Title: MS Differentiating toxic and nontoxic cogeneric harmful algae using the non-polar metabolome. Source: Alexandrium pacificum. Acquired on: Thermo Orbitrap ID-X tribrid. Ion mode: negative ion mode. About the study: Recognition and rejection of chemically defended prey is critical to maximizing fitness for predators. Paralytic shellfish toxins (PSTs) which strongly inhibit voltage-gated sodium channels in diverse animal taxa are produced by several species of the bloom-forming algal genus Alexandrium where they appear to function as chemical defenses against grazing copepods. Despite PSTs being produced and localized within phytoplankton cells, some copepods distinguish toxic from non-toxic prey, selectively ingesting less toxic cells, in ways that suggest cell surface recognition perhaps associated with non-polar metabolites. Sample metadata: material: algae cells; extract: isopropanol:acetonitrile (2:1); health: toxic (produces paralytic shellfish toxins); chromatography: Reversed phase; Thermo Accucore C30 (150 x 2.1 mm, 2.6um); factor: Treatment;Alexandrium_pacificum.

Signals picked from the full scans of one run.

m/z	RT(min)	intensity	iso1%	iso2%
497.295	2.17	2.9e5	-	-
789.425	2.17	2.4e5	57	-
353.306	2.17	2.4e5	-	-
527.300	2.17	2.0e5	-	-
707.420	2.17	2.0e5	-	-
877.462	2.17	1.9e5	-	-
355.321	2.17	1.7e5	-	-
627.354	2.17	1.7e5	-	-
765.410	2.17	1.5e5	-	-
699.412	2.17	1.5e5	-	-
731.420	2.17	1.3e5	-	-
866.510	2.17	1.3e5	-	-
715.406	2.17	1.2e5	-	-
695.474	2.17	1.1e5	-	-
725.484	2.17	1.0e5	-	-
1283.545	2.18	2.3e5	93	-
174.827	2.18	2.1e5	-	-
1055.467	2.18	1.9e5	-	-
721.177	2.18	1.5e5	-	-
656.190	2.19	5.0e5	26	-
383.316	2.19	4.5e5	33	-
879.478	2.19	4.1e5	68	-
961.517	2.19	2.7e5	72	-
449.268	2.19	2.5e5	-	-
1262.384	2.19	2.4e5	62	-
918.990	2.19	2.3e5	-	-
562.323	2.19	2.3e5	-	-
1261.381	2.19	1.9e5	-	-
489.302	2.19	1.8e5	-	-
759.445	2.19	1.6e5	-	-
813.426	2.19	1.6e5	-	-
548.382	2.19	1.5e5	-	-
583.315	2.19	1.4e5	-	-
724.409	2.19	1.2e5	113	-
777.456	2.19	1.2e5	-	-
468.334	2.19	1.2e5	-	-
799.431	2.19	1.1e5	-	-
1035.554	2.19	1.1e5	-	-
725.376	2.20	6.1e5	64	-
381.301	2.20	6.0e5	-	-
369.207	2.20	4.4e5	38	-
174.829	2.20	4.0e5	-	-
172.832	2.20	3.5e5	-	-
560.380	2.20	1.8e5	-	-
413.339	2.20	1.7e5	-	-
767.426	2.21	3.5e5	-	-
909.409	2.21	3.3e5	77	-
1726.068	2.21	2.7e5	118	52
401.143	2.21	2.2e5	-	-
489.278	2.21	1.7e5	-	-
847.452	2.21	1.7e5	59	-
521.361	2.21	1.2e5	-	-
301.217	2.22	3.2e5	24	-
441.301	2.22	1.3e5	-	-
803.426	2.23	6.4e5	49	13
881.449	2.23	5.9e5	42	34
703.338	2.23	5.3e5	38	41
708.887	2.23	4.6e5	51	-
339.232	2.23	3.0e5	-	-
483.300	2.23	2.7e5	-	-
718.379	2.23	1.9e5	54	-
429.265	2.23	1.5e5	-	-
795.457	2.23	1.5e5	-	-
494.394	2.23	1.4e5	-	-
748.370	2.23	1.4e5	-	-
176.826	2.23	1.1e5	-	-
594.349	2.23	1.0e5	-	-
748.431	2.23	5.9e5	38	-
552.332	2.23	3.4e5	29	-
493.358	2.23	3.4e5	-	-
365.236	2.23	3.4e5	-	-
853.478	2.23	3.2e5	57	47
355.285	2.23	3.0e5	-	-
563.343	2.23	2.9e5	-	-
404.302	2.23	2.7e5	-	-
1432.811	2.23	2.3e5	58	-
711.231	2.23	2.2e5	47	-
1415.784	2.23	2.2e5	99	-
667.402	2.23	2.1e5	-	-
383.259	2.23	1.9e5	-	-
527.327	2.23	1.9e5	-	-
683.521	2.23	1.7e5	-	-
520.387	2.23	1.4e5	-	-
345.104	2.23	1.3e5	-	-
807.391	2.23	1.2e5	-	-
725.428	2.23	1.2e5	-	-
781.436	2.24	5.4e5	54	-
816.512	2.24	5.1e5	52	-
758.439	2.24	3.9e5	-	-
1756.116	2.24	3.5e5	91	57
839.441	2.24	3.0e5	60	-
657.404	2.24	2.4e5	-	-
1710.109	2.24	2.3e5	109	65
378.142	2.24	2.2e5	-	-
789.381	2.24	2.0e5	-	-
835.477	2.24	2.0e5	-	-
818.543	2.24	1.6e5	-	-
926.601	2.24	1.5e5	56	-
749.426	2.24	1.5e5	-	-
765.381	2.24	1.2e5	-	-
885.408	2.24	1.0e5	-	-
703.145	2.25	6.5e5	43	43
658.372	2.25	5.0e5	34	-
825.444	2.25	5.0e5	41	-
277.218	2.25	3.8e5	-	-
651.484	2.25	2.2e5	35	-
685.397	2.25	1.9e5	57	-
797.472	2.25	1.8e5	-	-
974.585	2.25	1.8e5	-	-
939.129	2.25	1.7e5	-	-
1033.538	2.25	1.5e5	93	-
396.320	2.25	1.4e5	-	-
829.465	2.25	1.3e5	-	-
785.461	2.25	1.1e5	-	-
667.362	2.25	1.1e5	-	-
641.406	2.26	1.9e5	-	-
915.515	2.26	1.8e5	-	-
564.354	2.26	1.2e5	-	-
720.490	2.27	6.6e5	33	-
482.349	2.27	2.8e5	-	-
447.308	2.27	2.1e5	-	-
882.574	2.27	2.1e5	-	-
701.427	2.27	1.6e5	-	-
897.569	2.27	1.6e5	-	-
511.329	2.27	1.5e5	-	-
770.457	2.27	1.2e5	-	-
782.470	2.27	1.1e5	-	-
291.008	2.27	1.1e5	-	-
881.538	2.27	1.0e5	-	-
395.317	2.28	5.7e5	-	-
384.312	2.28	5.4e5	-	-
498.306	2.28	4.3e5	-	-
1335.827	2.28	3.7e5	89	30
723.417	2.28	3.5e5	-	-
299.259	2.28	3.3e5	-	-
299.099	2.28	2.2e5	-	-
839.564	2.28	1.8e5	-	-
819.469	2.28	1.5e5	-	-
469.030	2.28	1.4e5	-	-
684.388	2.28	1.4e5	-	-
622.417	2.28	1.4e5	-	-
595.469	2.28	1.3e5	-	-
913.564	2.28	1.3e5	-	-
325.275	2.28	1.2e5	-	-
1565.963	2.28	1.1e5	-	-
797.449	2.28	1.0e5	-	-
683.474	2.28	1.0e5	-	-
672.388	2.29	2.4e5	-	-
549.324	2.29	2.0e5	-	-
752.446	2.29	1.8e5	-	-
713.388	2.29	1.7e5	-	-
755.884	2.29	1.1e5	-	-
897.444	2.30	1.6e5	-	-
1025.489	2.30	1.5e5	-	-
537.344	2.30	1.4e5	-	-
626.323	2.30	1.3e5	-	-
571.363	2.30	1.0e5	-	-
1017.543	2.31	5.5e5	67	-
729.491	2.31	3.3e5	42	-
741.354	2.31	3.0e5	-	-
729.354	2.31	2.7e5	-	-
409.263	2.31	2.5e5	-	-
989.548	2.31	2.5e5	56	-
593.346	2.31	2.4e5	-	-
897.533	2.31	2.4e5	56	-
789.492	2.31	2.3e5	-	-
569.442	2.31	2.2e5	-	-
596.380	2.31	2.2e5	-	-
953.145	2.31	1.9e5	-	-
467.350	2.31	1.9e5	-	-
502.376	2.31	1.8e5	-	-
555.426	2.31	1.7e5	-	-
438.367	2.31	1.6e5	-	-
531.319	2.31	1.6e5	-	-
379.234	2.31	1.6e5	-	-
377.282	2.31	1.6e5	-	-
697.489	2.31	1.5e5	-	-
799.464	2.31	1.4e5	-	-
835.488	2.31	1.4e5	-	-
673.351	2.31	1.2e5	-	-
1665.956	2.31	1.2e5	-	-
737.521	2.31	1.1e5	-	-
381.019	2.31	1.1e5	-	-
156.066	2.31	1.1e5	-	-
773.430	2.31	1.1e5	-	-
692.414	2.31	1.1e5	-	-
525.417	2.32	6.5e5	-	-
455.375	2.32	5.1e5	31	-
437.258	2.32	5.1e5	-	-
425.306	2.32	4.8e5	42	-
447.297	2.32	4.8e5	27	-
791.397	2.32	4.3e5	58	29
581.442	2.32	4.1e5	48	-
643.421	2.32	3.9e5	34	-
231.932	2.32	3.9e5	-	-
524.360	2.32	3.7e5	30	-
751.443	2.32	3.2e5	-	-
449.364	2.32	3.2e5	-	-
655.473	2.32	3.1e5	57	-
691.365	2.32	2.5e5	-	-
471.333	2.32	2.4e5	-	-
509.362	2.32	2.3e5	-	-
449.312	2.32	2.3e5	-	-
714.462	2.32	2.2e5	-	-
887.483	2.32	2.1e5	60	-
895.554	2.32	2.0e5	65	-
519.370	2.32	2.0e5	-	-
717.425	2.32	1.9e5	-	-
540.436	2.32	1.9e5	-	-
651.411	2.32	1.6e5	-	-
557.333	2.32	1.4e5	-	-
865.544	2.32	1.4e5	-	-
641.463	2.32	1.4e5	-	-
733.393	2.32	1.3e5	-	-
919.510	2.32	1.3e5	-	-
535.402	2.32	1.3e5	-	-
809.407	2.32	1.2e5	-	-
339.290	2.32	1.2e5	-	-
627.484	2.32	1.1e5	-	-
437.268	2.32	1.1e5	-	-
549.417	2.32	1.1e5	-	-
804.468	2.32	1.0e5	-	-
423.007	2.32	1.0e5	-	-
877.499	2.33	5.0e5	46	-
859.423	2.33	3.8e5	39	65
421.309	2.33	2.6e5	-	-
823.446	2.33	2.6e5	-	-
619.361	2.33	2.4e5	-	-
589.353	2.33	2.1e5	-	-
453.290	2.33	2.0e5	-	-
767.462	2.33	1.8e5	-	-
795.409	2.33	1.7e5	-	-
891.567	2.33	1.5e5	-	-
893.494	2.33	1.4e5	-	-
571.348	2.33	1.4e5	-	-
696.451	2.33	1.3e5	-	-
385.296	2.33	1.2e5	-	-
795.457	2.33	1.2e5	-	-
591.357	2.34	3.5e5	-	-
794.416	2.34	2.5e5	-	-
172.832	2.34	2.4e5	-	-
931.471	2.34	2.0e5	-	-
411.359	2.34	1.9e5	-	-
778.450	2.34	1.5e5	-	-
847.485	2.34	1.5e5	-	-
669.495	2.34	1.0e5	-	-
174.828	2.34	1.0e5	-	-
817.412	2.34	4.4e5	56	49
168.836	2.34	4.0e5	-	-
172.830	2.34	3.7e5	-	-
657.404	2.34	2.2e5	-	-
961.532	2.34	2.1e5	-	-
308.998	2.34	1.0e5	-	-
513.344	2.34	9.9e4	-	-
890.564	2.35	2.3e5	-	-
743.438	2.35	2.1e5	-	-
693.380	2.35	1.5e5	-	-
954.632	2.35	1.5e5	-	-
951.537	2.35	1.4e5	-	-
848.489	2.35	1.3e5	-	-
779.415	2.35	1.3e5	-	-
373.194	2.36	3.3e5	-	-
377.268	2.37	5.4e5	-	-
940.580	2.37	1.7e5	-	-
1365.976	2.37	1.5e5	-	-
1465.971	2.37	1.5e5	-	-
349.241	2.38	5.7e5	-	-
497.349	2.38	4.9e5	-	-
669.377	2.38	3.5e5	47	-
156.981	2.38	2.6e5	-	-
905.494	2.38	2.5e5	-	-
607.385	2.38	2.2e5	-	-
653.375	2.38	1.7e5	-	-
787.477	2.39	6.1e5	38	-
793.412	2.39	5.2e5	-	-
921.525	2.39	5.1e5	62	-
765.446	2.39	3.9e5	-	-
469.354	2.39	3.8e5	-	-
687.393	2.39	3.8e5	-	-
907.510	2.39	3.5e5	54	-
926.608	2.39	3.4e5	-	-
651.352	2.39	3.4e5	-	-
777.446	2.39	2.9e5	-	-
541.449	2.39	2.7e5	-	-
682.349	2.39	2.6e5	-	-
881.509	2.39	2.4e5	-	-
809.468	2.39	2.1e5	-	-
849.501	2.39	2.1e5	-	-
473.293	2.39	1.8e5	-	-
465.395	2.40	6.5e5	27	-
842.491	2.40	6.4e5	48	-
869.473	2.40	5.4e5	51	-
598.328	2.40	5.4e5	-	-
421.275	2.40	5.1e5	-	-
567.426	2.40	4.2e5	34	-
443.302	2.40	4.1e5	-	-
618.377	2.40	4.0e5	-	-
595.457	2.40	4.0e5	-	-
757.420	2.40	3.7e5	53	-
553.389	2.40	3.7e5	-	-
493.391	2.40	3.6e5	32	-
583.457	2.40	3.4e5	57	-
527.433	2.40	3.4e5	-	-
779.462	2.40	3.3e5	53	-
775.477	2.40	3.2e5	-	-
753.459	2.40	3.2e5	-	-
579.463	2.40	3.2e5	-	-
951.494	2.40	3.2e5	-	-
585.364	2.40	3.1e5	-	-
465.336	2.40	2.9e5	-	-
781.477	2.40	2.9e5	-	-
700.446	2.40	2.9e5	-	-
487.299	2.40	2.8e5	-	-
521.422	2.40	2.7e5	-	-
355.285	2.40	2.7e5	-	-
593.478	2.40	2.7e5	-	-
325.184	2.40	2.7e5	-	-
899.549	2.40	2.6e5	-	-
380.280	2.40	2.5e5	-	-
837.548	2.40	2.5e5	-	-
826.533	2.40	2.4e5	-	-
821.484	2.40	2.3e5	-	-
463.380	2.40	2.3e5	-	-
685.466	2.40	2.3e5	-	-
611.489	2.40	2.3e5	-	-
645.377	2.40	2.2e5	-	-
553.376	2.40	2.2e5	-	-
699.414	2.40	2.1e5	-	-
526.420	2.40	2.1e5	-	-
611.452	2.40	2.0e5	-	-
723.447	2.40	2.0e5	-	-
635.489	2.40	1.9e5	-	-
597.473	2.40	1.9e5	-	-
719.395	2.40	1.8e5	-	-
771.469	2.40	1.8e5	-	-
508.365	2.40	1.7e5	-	-
655.442	2.40	1.7e5	-	-
327.290	2.40	1.7e5	-	-
683.510	2.40	1.7e5	-	-
669.437	2.40	1.6e5	-	-
789.433	2.40	1.6e5	-	-
947.526	2.40	1.5e5	-	-
793.456	2.40	1.3e5	-	-
567.462	2.41	6.5e5	49	-
530.353	2.41	6.2e5	-	-
767.441	2.41	6.1e5	46	28
551.433	2.41	5.9e5	33	-
353.306	2.41	5.7e5	-	-
553.449	2.41	5.7e5	35	-
565.447	2.41	5.5e5	29	-
509.362	2.41	5.5e5	-	-
441.359	2.41	5.4e5	-	-
481.300	2.41	5.4e5	34	-
423.348	2.41	5.3e5	-	-
675.425	2.41	5.1e5	75	-
597.413	2.41	5.0e5	-	-
539.433	2.41	4.7e5	-	-
893.538	2.41	4.7e5	-	-
397.369	2.41	4.7e5	-	-
455.411	2.41	4.6e5	-	-
535.438	2.41	4.5e5	-	-
399.312	2.41	4.4e5	-	-
553.412	2.41	4.4e5	-	-
173.435	2.41	4.0e5	-	-
599.395	2.41	4.0e5	-	-
507.406	2.41	4.0e5	-	-
787.427	2.41	3.9e5	-	-
853.543	2.41	3.8e5	46	-
639.484	2.41	3.8e5	-	-
681.494	2.41	3.6e5	36	-
785.426	2.41	3.5e5	-	-
497.386	2.41	3.5e5	-	-
566.756	2.41	3.4e5	-	-
430.195	2.41	3.4e5	-	-
701.428	2.41	3.3e5	-	-
786.428	2.41	3.3e5	-	-
427.201	2.41	3.2e5	-	-
641.440	2.41	3.2e5	-	-
398.328	2.41	3.2e5	-	-
885.570	2.41	3.2e5	62	-
625.468	2.41	3.2e5	-	-
607.457	2.41	3.0e5	-	-
687.337	2.41	3.0e5	-	-
513.417	2.41	2.9e5	-	-
401.291	2.41	2.9e5	-	-
929.559	2.41	2.9e5	-	-
479.375	2.41	2.8e5	-	-
539.360	2.41	2.8e5	-	-
467.411	2.41	2.8e5	-	-
784.427	2.41	2.8e5	-	-
469.318	2.41	2.8e5	-	-
881.450	2.41	2.7e5	-	-
911.549	2.41	2.7e5	88	-
579.426	2.41	2.6e5	-	-
607.361	2.41	2.6e5	-	-
621.473	2.41	2.6e5	-	-
721.453	2.41	2.5e5	-	-
751.537	2.41	2.5e5	-	-
717.380	2.41	2.5e5	-	-
927.494	2.41	2.3e5	-	-
